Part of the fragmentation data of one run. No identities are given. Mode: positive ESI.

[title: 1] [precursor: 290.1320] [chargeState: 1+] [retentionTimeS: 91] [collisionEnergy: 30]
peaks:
{"mz": 56.055, "int": 17}
{"mz": 58.072, "int": 32}
{"mz": 70.064, "int": 27}
{"mz": 84.047, "int": 100}
{"mz": 84.083, "int": 19}
{"mz": 88.037, "int": 28}
{"mz": 116.069, "int": 34}
{"mz": 116.952, "int": 18}
{"mz": 130.052, "int": 30}
{"mz": 138.968, "int": 23}
{"mz": 154.012, "int": 40}
{"mz": 172.017, "int": 70}
{"mz": 200.009, "int": 44}
{"mz": 206.958, "int": 25}
$$$$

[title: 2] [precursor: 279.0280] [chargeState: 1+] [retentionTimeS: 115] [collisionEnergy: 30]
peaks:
{"mz": 51.939, "int": 20}
{"mz": 72.937, "int": 31}
{"mz": 102.996, "int": 19}
{"mz": 105.013, "int": 100}
{"mz": 111.961, "int": 20}
{"mz": 112.985, "int": 20}
{"mz": 113.963, "int": 82}
{"mz": 114.949, "int": 35}
{"mz": 118.917, "int": 16}
{"mz": 126.944, "int": 14}
{"mz": 136.969, "int": 28}
{"mz": 137.976, "int": 77}
{"mz": 138.965, "int": 18}
{"mz": 147.025, "int": 44}
$$$$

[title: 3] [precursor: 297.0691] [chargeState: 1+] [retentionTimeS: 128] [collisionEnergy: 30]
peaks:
{"mz": 70.067, "int": 11}
{"mz": 122.977, "int": 6}
{"mz": 124.956, "int": 6}
{"mz": 137.015, "int": 7}
{"mz": 137.060, "int": 6}
{"mz": 166.971, "int": 37}
{"mz": 197.007, "int": 8}
{"mz": 210.986, "int": 10}
{"mz": 216.811, "int": 7}
{"mz": 217.105, "int": 100}
{"mz": 218.108, "int": 7}
{"mz": 219.115, "int": 9}
{"mz": 220.802, "int": 7}
{"mz": 234.004, "int": 7}
$$$$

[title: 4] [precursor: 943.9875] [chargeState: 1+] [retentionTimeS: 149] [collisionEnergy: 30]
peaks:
{"mz": 123.940, "int": 2}
{"mz": 238.012, "int": 2}
{"mz": 376.075, "int": 2}
{"mz": 403.718, "int": 2}
{"mz": 524.546, "int": 2}
{"mz": 541.266, "int": 2}
{"mz": 592.388, "int": 2}
{"mz": 627.364, "int": 2}
{"mz": 752.094, "int": 2}
{"mz": 838.590, "int": 1}
{"mz": 855.741, "int": 2}
{"mz": 890.785, "int": 4}
{"mz": 890.950, "int": 2}
{"mz": 943.987, "int": 100}
$$$$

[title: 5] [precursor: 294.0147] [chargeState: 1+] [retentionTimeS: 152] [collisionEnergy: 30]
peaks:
{"mz": 85.030, "int": 12}
{"mz": 86.098, "int": 14}
{"mz": 140.952, "int": 13}
{"mz": 168.012, "int": 16}
{"mz": 168.992, "int": 10}
{"mz": 187.002, "int": 52}
{"mz": 199.953, "int": 30}
{"mz": 201.022, "int": 14}
{"mz": 214.949, "int": 14}
{"mz": 229.964, "int": 100}
{"mz": 230.029, "int": 13}
{"mz": 231.979, "int": 49}
{"mz": 261.989, "int": 92}
{"mz": 262.989, "int": 14}
$$$$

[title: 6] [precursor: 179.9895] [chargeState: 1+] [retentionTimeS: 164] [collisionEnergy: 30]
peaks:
{"mz": 54.946, "int": 4}
{"mz": 55.942, "int": 5}
{"mz": 56.943, "int": 100}
{"mz": 96.938, "int": 3}
{"mz": 97.969, "int": 19}
{"mz": 100.932, "int": 8}
{"mz": 120.953, "int": 12}
$$$$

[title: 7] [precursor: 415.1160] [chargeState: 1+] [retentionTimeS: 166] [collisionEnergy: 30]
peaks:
{"mz": 146.063, "int": 5}
{"mz": 175.088, "int": 5}
{"mz": 237.008, "int": 51}
{"mz": 238.013, "int": 7}
{"mz": 239.022, "int": 100}
{"mz": 240.026, "int": 19}
{"mz": 241.021, "int": 61}
{"mz": 242.029, "int": 7}
$$$$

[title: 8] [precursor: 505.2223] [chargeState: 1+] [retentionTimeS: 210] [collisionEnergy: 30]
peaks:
{"mz": 44.046, "int": 50}
{"mz": 101.023, "int": 60}
{"mz": 118.084, "int": 59}
{"mz": 120.081, "int": 100}
{"mz": 126.054, "int": 84}
{"mz": 145.055, "int": 55}
{"mz": 166.088, "int": 49}
{"mz": 172.072, "int": 63}
{"mz": 175.112, "int": 83}
{"mz": 176.110, "int": 56}
{"mz": 271.147, "int": 54}
{"mz": 302.119, "int": 74}
{"mz": 324.365, "int": 47}
{"mz": 339.956, "int": 87}
$$$$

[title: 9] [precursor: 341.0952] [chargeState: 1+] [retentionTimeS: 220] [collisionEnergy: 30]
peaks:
{"mz": 44.051, "int": 45}
{"mz": 47.002, "int": 52}
{"mz": 84.079, "int": 34}
{"mz": 86.093, "int": 38}
{"mz": 86.114, "int": 29}
{"mz": 132.962, "int": 33}
{"mz": 145.011, "int": 24}
{"mz": 180.010, "int": 23}
{"mz": 180.974, "int": 40}
{"mz": 198.964, "int": 25}
{"mz": 221.954, "int": 24}
{"mz": 231.080, "int": 29}
{"mz": 256.096, "int": 30}
{"mz": 261.128, "int": 100}
$$$$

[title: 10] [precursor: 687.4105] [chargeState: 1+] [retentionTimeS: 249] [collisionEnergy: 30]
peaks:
{"mz": 72.077, "int": 100}
{"mz": 87.101, "int": 53}
{"mz": 112.084, "int": 52}
{"mz": 130.047, "int": 50}
{"mz": 150.066, "int": 47}
{"mz": 173.051, "int": 58}
{"mz": 258.021, "int": 66}
{"mz": 273.108, "int": 65}
{"mz": 322.028, "int": 59}
{"mz": 355.187, "int": 53}
{"mz": 358.158, "int": 55}
{"mz": 445.241, "int": 56}
{"mz": 537.774, "int": 48}
{"mz": 587.238, "int": 56}
$$$$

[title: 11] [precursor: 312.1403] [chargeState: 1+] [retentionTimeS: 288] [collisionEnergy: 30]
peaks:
{"mz": 45.034, "int": 83}
{"mz": 79.057, "int": 80}
{"mz": 81.066, "int": 100}
{"mz": 87.049, "int": 76}
{"mz": 97.058, "int": 74}
{"mz": 106.082, "int": 60}
{"mz": 115.062, "int": 69}
{"mz": 118.066, "int": 62}
{"mz": 133.100, "int": 76}
{"mz": 156.893, "int": 74}
{"mz": 156.967, "int": 69}
{"mz": 182.033, "int": 76}
{"mz": 187.116, "int": 77}
{"mz": 192.137, "int": 89}
$$$$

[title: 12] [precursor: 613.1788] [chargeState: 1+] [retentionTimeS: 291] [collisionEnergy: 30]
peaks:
{"mz": 70.068, "int": 31}
{"mz": 72.081, "int": 39}
{"mz": 86.100, "int": 59}
{"mz": 89.065, "int": 26}
{"mz": 121.067, "int": 65}
{"mz": 187.102, "int": 26}
{"mz": 203.102, "int": 42}
{"mz": 215.129, "int": 29}
{"mz": 246.069, "int": 20}
{"mz": 259.717, "int": 22}
{"mz": 307.093, "int": 31}
{"mz": 351.057, "int": 100}
{"mz": 425.781, "int": 32}
{"mz": 482.258, "int": 21}
$$$$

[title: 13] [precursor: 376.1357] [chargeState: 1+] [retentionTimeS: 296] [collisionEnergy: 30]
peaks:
{"mz": 62.059, "int": 68}
{"mz": 69.946, "int": 71}
{"mz": 84.904, "int": 64}
{"mz": 148.088, "int": 100}
{"mz": 165.212, "int": 62}
{"mz": 219.188, "int": 68}
{"mz": 282.316, "int": 63}
{"mz": 290.690, "int": 67}
{"mz": 299.238, "int": 72}
{"mz": 316.212, "int": 85}
{"mz": 324.694, "int": 65}
{"mz": 325.982, "int": 77}
{"mz": 347.814, "int": 64}
{"mz": 353.994, "int": 65}
$$$$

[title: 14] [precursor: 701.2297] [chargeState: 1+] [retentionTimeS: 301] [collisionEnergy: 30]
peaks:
{"mz": 56.048, "int": 63}
{"mz": 70.066, "int": 80}
{"mz": 72.086, "int": 100}
{"mz": 121.062, "int": 74}
{"mz": 147.095, "int": 65}
{"mz": 158.956, "int": 62}
{"mz": 163.079, "int": 73}
{"mz": 225.116, "int": 91}
{"mz": 240.136, "int": 60}
{"mz": 417.141, "int": 71}
{"mz": 468.702, "int": 68}
{"mz": 474.269, "int": 85}
{"mz": 478.211, "int": 74}
{"mz": 480.229, "int": 78}
$$$$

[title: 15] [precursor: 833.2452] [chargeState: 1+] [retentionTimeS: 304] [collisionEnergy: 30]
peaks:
{"mz": 72.082, "int": 24}
{"mz": 210.111, "int": 13}
{"mz": 417.127, "int": 88}
{"mz": 418.121, "int": 52}
{"mz": 439.106, "int": 94}
{"mz": 439.157, "int": 56}
{"mz": 439.884, "int": 13}
{"mz": 440.156, "int": 19}
{"mz": 483.130, "int": 100}
{"mz": 483.214, "int": 29}
{"mz": 485.144, "int": 23}
{"mz": 629.293, "int": 17}
{"mz": 716.130, "int": 25}
{"mz": 809.271, "int": 15}
$$$$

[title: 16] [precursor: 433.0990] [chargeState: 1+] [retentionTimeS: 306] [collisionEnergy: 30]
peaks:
{"mz": 71.089, "int": 90}
{"mz": 94.085, "int": 82}
{"mz": 112.050, "int": 67}
{"mz": 124.995, "int": 100}
{"mz": 125.019, "int": 73}
{"mz": 125.043, "int": 53}
{"mz": 129.112, "int": 53}
{"mz": 150.063, "int": 69}
{"mz": 208.991, "int": 86}
{"mz": 215.062, "int": 50}
{"mz": 266.046, "int": 55}
{"mz": 275.774, "int": 50}
{"mz": 315.249, "int": 81}
{"mz": 417.217, "int": 56}
$$$$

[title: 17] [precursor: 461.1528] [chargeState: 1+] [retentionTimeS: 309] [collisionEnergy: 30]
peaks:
{"mz": 319.152, "int": 14}
{"mz": 320.154, "int": 4}
{"mz": 363.181, "int": 4}
{"mz": 381.188, "int": 100}
{"mz": 382.193, "int": 32}
{"mz": 383.186, "int": 4}
{"mz": 443.140, "int": 5}
{"mz": 461.158, "int": 9}
$$$$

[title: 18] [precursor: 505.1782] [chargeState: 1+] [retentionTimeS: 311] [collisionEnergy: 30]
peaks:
{"mz": 363.177, "int": 21}
{"mz": 364.179, "int": 7}
{"mz": 407.202, "int": 4}
{"mz": 425.214, "int": 100}
{"mz": 426.216, "int": 34}
{"mz": 427.218, "int": 6}
{"mz": 487.172, "int": 10}
{"mz": 488.170, "int": 5}
{"mz": 505.180, "int": 24}
$$$$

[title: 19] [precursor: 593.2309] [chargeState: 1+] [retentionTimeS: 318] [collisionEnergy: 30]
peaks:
{"mz": 367.115, "int": 4}
{"mz": 451.232, "int": 19}
{"mz": 452.225, "int": 7}
{"mz": 487.165, "int": 7}
{"mz": 495.251, "int": 4}
{"mz": 513.266, "int": 100}
{"mz": 514.271, "int": 33}
{"mz": 515.274, "int": 5}
{"mz": 575.219, "int": 25}
{"mz": 576.229, "int": 5}
{"mz": 593.232, "int": 81}
$$$$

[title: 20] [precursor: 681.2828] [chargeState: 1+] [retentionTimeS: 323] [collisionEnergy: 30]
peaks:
{"mz": 89.057, "int": 3}
{"mz": 231.084, "int": 3}
{"mz": 367.099, "int": 4}
{"mz": 539.280, "int": 10}
{"mz": 539.345, "int": 3}
{"mz": 575.226, "int": 6}
{"mz": 583.305, "int": 3}
{"mz": 601.322, "int": 48}
{"mz": 602.324, "int": 18}
{"mz": 603.314, "int": 6}
{"mz": 663.276, "int": 11}
{"mz": 664.268, "int": 5}
{"mz": 665.292, "int": 2}
{"mz": 681.286, "int": 100}
$$$$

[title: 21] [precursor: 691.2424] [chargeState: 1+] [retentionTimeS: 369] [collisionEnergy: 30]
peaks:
{"mz": 87.045, "int": 10}
{"mz": 101.057, "int": 13}
{"mz": 115.069, "int": 10}
{"mz": 121.063, "int": 9}
{"mz": 165.088, "int": 14}
{"mz": 184.071, "int": 14}
{"mz": 200.080, "int": 9}
{"mz": 351.117, "int": 7}
{"mz": 399.846, "int": 7}
{"mz": 568.103, "int": 8}
{"mz": 569.135, "int": 7}
{"mz": 575.207, "int": 9}
{"mz": 600.081, "int": 9}
{"mz": 691.247, "int": 100}
$$$$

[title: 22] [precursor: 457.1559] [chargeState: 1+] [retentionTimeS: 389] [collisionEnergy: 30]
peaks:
{"mz": 45.034, "int": 8}
{"mz": 59.047, "int": 6}
{"mz": 59.064, "int": 7}
{"mz": 69.035, "int": 22}
{"mz": 69.064, "int": 6}
{"mz": 81.068, "int": 10}
{"mz": 85.062, "int": 11}
{"mz": 104.997, "int": 8}
{"mz": 113.060, "int": 100}
{"mz": 114.061, "int": 37}
{"mz": 185.205, "int": 8}
{"mz": 370.136, "int": 7}
{"mz": 414.229, "int": 7}
{"mz": 457.160, "int": 8}
$$$$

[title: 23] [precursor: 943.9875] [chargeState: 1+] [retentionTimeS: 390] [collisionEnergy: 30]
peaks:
{"mz": 113.059, "int": 3}
{"mz": 115.038, "int": 3}
{"mz": 177.811, "int": 3}
{"mz": 401.843, "int": 3}
{"mz": 469.042, "int": 3}
{"mz": 601.952, "int": 3}
{"mz": 603.404, "int": 3}
{"mz": 623.005, "int": 3}
{"mz": 767.137, "int": 3}
{"mz": 777.420, "int": 3}
{"mz": 805.343, "int": 3}
{"mz": 840.990, "int": 2}
{"mz": 854.887, "int": 3}
{"mz": 943.992, "int": 100}
$$$$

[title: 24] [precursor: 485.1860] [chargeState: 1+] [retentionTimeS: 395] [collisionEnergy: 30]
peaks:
{"mz": 69.034, "int": 36}
{"mz": 127.074, "int": 100}
{"mz": 128.079, "int": 12}
{"mz": 359.121, "int": 5}
{"mz": 399.145, "int": 4}
$$$$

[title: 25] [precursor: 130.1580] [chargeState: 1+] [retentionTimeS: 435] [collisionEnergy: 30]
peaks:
{"mz": 41.039, "int": 3}
{"mz": 62.930, "int": 100}
{"mz": 62.992, "int": 5}
{"mz": 64.928, "int": 25}
$$$$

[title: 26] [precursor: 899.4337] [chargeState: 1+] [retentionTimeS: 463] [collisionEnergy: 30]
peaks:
{"mz": 58.012, "int": 3}
{"mz": 69.035, "int": 4}
{"mz": 127.075, "int": 6}
{"mz": 315.131, "int": 2}
{"mz": 359.121, "int": 22}
{"mz": 359.219, "int": 2}
{"mz": 360.126, "int": 5}
{"mz": 563.307, "int": 32}
{"mz": 564.306, "int": 14}
{"mz": 565.317, "int": 3}
{"mz": 813.402, "int": 7}
{"mz": 814.401, "int": 4}
{"mz": 855.448, "int": 2}
{"mz": 899.441, "int": 100}
$$$$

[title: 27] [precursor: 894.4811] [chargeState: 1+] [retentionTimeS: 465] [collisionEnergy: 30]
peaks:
{"mz": 69.034, "int": 4}
{"mz": 127.075, "int": 100}
{"mz": 127.167, "int": 5}
{"mz": 128.077, "int": 11}
$$$$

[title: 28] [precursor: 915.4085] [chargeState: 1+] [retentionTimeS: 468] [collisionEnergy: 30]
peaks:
{"mz": 58.071, "int": 7}
{"mz": 59.054, "int": 9}
{"mz": 113.062, "int": 7}
{"mz": 117.091, "int": 9}
{"mz": 175.005, "int": 6}
{"mz": 175.142, "int": 7}
{"mz": 365.148, "int": 7}
{"mz": 449.292, "int": 7}
{"mz": 511.301, "int": 5}
{"mz": 579.278, "int": 21}
{"mz": 634.627, "int": 5}
{"mz": 781.060, "int": 7}
{"mz": 829.369, "int": 10}
{"mz": 915.421, "int": 100}
$$$$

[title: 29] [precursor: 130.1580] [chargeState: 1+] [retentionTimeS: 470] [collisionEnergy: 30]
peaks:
{"mz": 41.039, "int": 6}
{"mz": 62.929, "int": 100}
{"mz": 64.927, "int": 27}
$$$$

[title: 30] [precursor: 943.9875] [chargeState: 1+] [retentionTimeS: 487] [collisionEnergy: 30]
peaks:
{"mz": 115.074, "int": 3}
{"mz": 190.921, "int": 3}
{"mz": 208.892, "int": 3}
{"mz": 271.965, "int": 3}
{"mz": 331.728, "int": 3}
{"mz": 365.136, "int": 3}
{"mz": 665.484, "int": 3}
{"mz": 675.360, "int": 3}
{"mz": 777.526, "int": 2}
{"mz": 809.516, "int": 3}
{"mz": 855.427, "int": 5}
{"mz": 857.480, "int": 3}
{"mz": 880.838, "int": 4}
{"mz": 943.985, "int": 100}
$$$$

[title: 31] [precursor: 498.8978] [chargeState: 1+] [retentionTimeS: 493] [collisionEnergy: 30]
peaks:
{"mz": 80.948, "int": 11}
{"mz": 89.063, "int": 5}
{"mz": 95.004, "int": 5}
{"mz": 107.967, "int": 100}
{"mz": 108.007, "int": 11}
{"mz": 182.885, "int": 7}
{"mz": 184.888, "int": 34}
{"mz": 184.999, "int": 5}
{"mz": 185.889, "int": 8}
{"mz": 242.847, "int": 5}
{"mz": 244.852, "int": 5}
{"mz": 269.867, "int": 15}
{"mz": 331.083, "int": 8}
{"mz": 446.231, "int": 4}
$$$$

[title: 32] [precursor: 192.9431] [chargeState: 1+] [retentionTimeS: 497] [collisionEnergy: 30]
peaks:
{"mz": 45.038, "int": 4}
{"mz": 54.031, "int": 5}
{"mz": 58.065, "int": 27}
{"mz": 58.088, "int": 8}
{"mz": 59.069, "int": 4}
{"mz": 77.043, "int": 7}
{"mz": 79.056, "int": 4}
{"mz": 107.048, "int": 100}
{"mz": 107.109, "int": 8}
{"mz": 107.140, "int": 4}
{"mz": 108.050, "int": 9}
{"mz": 135.044, "int": 45}
{"mz": 135.098, "int": 5}
{"mz": 136.044, "int": 9}
$$$$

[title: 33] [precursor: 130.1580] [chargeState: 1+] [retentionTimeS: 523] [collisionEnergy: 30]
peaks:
{"mz": 41.039, "int": 5}
{"mz": 62.929, "int": 100}
{"mz": 62.994, "int": 4}
{"mz": 64.928, "int": 27}
$$$$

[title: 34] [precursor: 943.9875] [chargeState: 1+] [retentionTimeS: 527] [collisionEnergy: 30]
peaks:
{"mz": 59.048, "int": 3}
{"mz": 71.088, "int": 5}
{"mz": 86.091, "int": 2}
{"mz": 101.059, "int": 4}
{"mz": 115.067, "int": 3}
{"mz": 127.075, "int": 5}
{"mz": 352.910, "int": 3}
{"mz": 352.947, "int": 2}
{"mz": 362.922, "int": 3}
{"mz": 421.869, "int": 2}
{"mz": 575.022, "int": 3}
{"mz": 580.741, "int": 2}
{"mz": 765.981, "int": 2}
{"mz": 943.987, "int": 100}
$$$$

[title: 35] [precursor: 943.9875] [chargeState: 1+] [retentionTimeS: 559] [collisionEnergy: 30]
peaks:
{"mz": 59.051, "int": 3}
{"mz": 71.084, "int": 3}
{"mz": 87.042, "int": 2}
{"mz": 99.114, "int": 2}
{"mz": 115.078, "int": 2}
{"mz": 117.091, "int": 3}
{"mz": 175.132, "int": 3}
{"mz": 207.130, "int": 3}
{"mz": 365.096, "int": 2}
{"mz": 437.183, "int": 2}
{"mz": 563.296, "int": 3}
{"mz": 632.489, "int": 2}
{"mz": 884.634, "int": 2}
{"mz": 943.993, "int": 100}
$$$$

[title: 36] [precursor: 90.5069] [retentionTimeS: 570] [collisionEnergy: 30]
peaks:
{"mz": 41.026, "int": 6}
{"mz": 57.935, "int": 100}
{"mz": 57.997, "int": 4}
{"mz": 59.931, "int": 42}
{"mz": 61.929, "int": 7}
{"mz": 83.938, "int": 11}
{"mz": 85.935, "int": 5}
$$$$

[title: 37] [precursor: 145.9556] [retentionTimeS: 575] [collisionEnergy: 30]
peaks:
{"mz": 59.931, "int": 16}
{"mz": 60.939, "int": 8}
{"mz": 62.930, "int": 86}
{"mz": 62.993, "int": 4}
{"mz": 64.928, "int": 100}
{"mz": 65.039, "int": 4}
{"mz": 103.956, "int": 3}
{"mz": 105.953, "int": 6}
$$$$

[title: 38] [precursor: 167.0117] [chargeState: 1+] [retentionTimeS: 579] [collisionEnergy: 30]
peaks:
{"mz": 40.971, "int": 38}
{"mz": 56.964, "int": 3}
{"mz": 67.937, "int": 3}
{"mz": 82.012, "int": 3}
{"mz": 84.960, "int": 100}
{"mz": 85.036, "int": 5}
$$$$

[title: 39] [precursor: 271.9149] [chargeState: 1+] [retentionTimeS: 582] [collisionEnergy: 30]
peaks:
{"mz": 51.939, "int": 15}
{"mz": 72.940, "int": 8}
{"mz": 84.959, "int": 100}
{"mz": 85.010, "int": 9}
{"mz": 85.037, "int": 7}
{"mz": 88.076, "int": 8}
{"mz": 97.968, "int": 9}
{"mz": 112.899, "int": 34}
{"mz": 112.934, "int": 8}
{"mz": 125.882, "int": 17}
{"mz": 127.889, "int": 8}
{"mz": 156.887, "int": 25}
{"mz": 157.880, "int": 7}
{"mz": 172.926, "int": 8}
$$$$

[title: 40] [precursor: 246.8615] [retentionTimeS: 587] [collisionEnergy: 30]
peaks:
{"mz": 55.933, "int": 13}
{"mz": 56.942, "int": 8}
{"mz": 72.938, "int": 20}
{"mz": 97.967, "int": 7}
{"mz": 100.930, "int": 25}
{"mz": 112.878, "int": 16}
{"mz": 128.870, "int": 100}
{"mz": 129.870, "int": 7}
{"mz": 143.919, "int": 6}
{"mz": 144.917, "int": 47}
{"mz": 156.867, "int": 8}
{"mz": 162.906, "int": 5}
{"mz": 172.863, "int": 20}
{"mz": 188.904, "int": 18}
$$$$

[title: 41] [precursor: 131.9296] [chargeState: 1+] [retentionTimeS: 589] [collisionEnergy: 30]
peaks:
{"mz": 42.033, "int": 7}
{"mz": 55.934, "int": 15}
{"mz": 56.942, "int": 21}
{"mz": 61.927, "int": 6}
{"mz": 62.930, "int": 100}
{"mz": 62.982, "int": 14}
{"mz": 64.928, "int": 77}
{"mz": 67.934, "int": 19}
{"mz": 68.935, "int": 5}
{"mz": 72.938, "int": 17}
{"mz": 84.956, "int": 6}
{"mz": 90.903, "int": 85}
{"mz": 90.962, "int": 7}
{"mz": 92.902, "int": 48}
$$$$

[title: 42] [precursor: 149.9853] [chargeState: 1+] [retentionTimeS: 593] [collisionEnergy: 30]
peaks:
{"mz": 42.035, "int": 11}
{"mz": 51.940, "int": 11}
{"mz": 52.948, "int": 11}
{"mz": 66.022, "int": 5}
{"mz": 66.938, "int": 8}
{"mz": 67.935, "int": 100}
{"mz": 67.982, "int": 9}
{"mz": 68.938, "int": 19}
{"mz": 68.981, "int": 18}
{"mz": 69.938, "int": 7}
{"mz": 70.940, "int": 5}
{"mz": 72.940, "int": 13}
{"mz": 84.936, "int": 17}
{"mz": 96.937, "int": 6}
$$$$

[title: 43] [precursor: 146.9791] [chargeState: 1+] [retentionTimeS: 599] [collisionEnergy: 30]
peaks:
{"mz": 55.937, "int": 9}
{"mz": 56.942, "int": 13}
{"mz": 62.932, "int": 9}
{"mz": 63.929, "int": 4}
{"mz": 64.929, "int": 100}
{"mz": 65.939, "int": 5}
{"mz": 67.935, "int": 58}
{"mz": 67.985, "int": 4}
{"mz": 68.938, "int": 4}
{"mz": 71.930, "int": 27}
{"mz": 72.937, "int": 23}
{"mz": 90.905, "int": 6}
{"mz": 105.951, "int": 4}
{"mz": 112.953, "int": 5}
$$$$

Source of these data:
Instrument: Agilent 6530 QTOF
Preparation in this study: Serum extracted with chloroform/methanol/water; aqueous phase for metabolomics, organic phase for lipidomics; reversed-phase C18, Agilent 6530 QTOF, MS-only mode with pooled QC MS/MS.
Run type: pooled QC
Method: metabolomics, positive mode, reversed phase C18, Agilent 6530 QTOF
This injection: chromatography: Reversed phase; Agilent ZORBAX Eclipse Plus C18 (50 x 2.1mm,1.8um); material: Blood (serum)
Dataset: A multi-omic census reveals obesity-associated microRNA miR-let-7 as novel instigator of adipose mitochondrial dysfunction and of intergenerational metabolic decline.
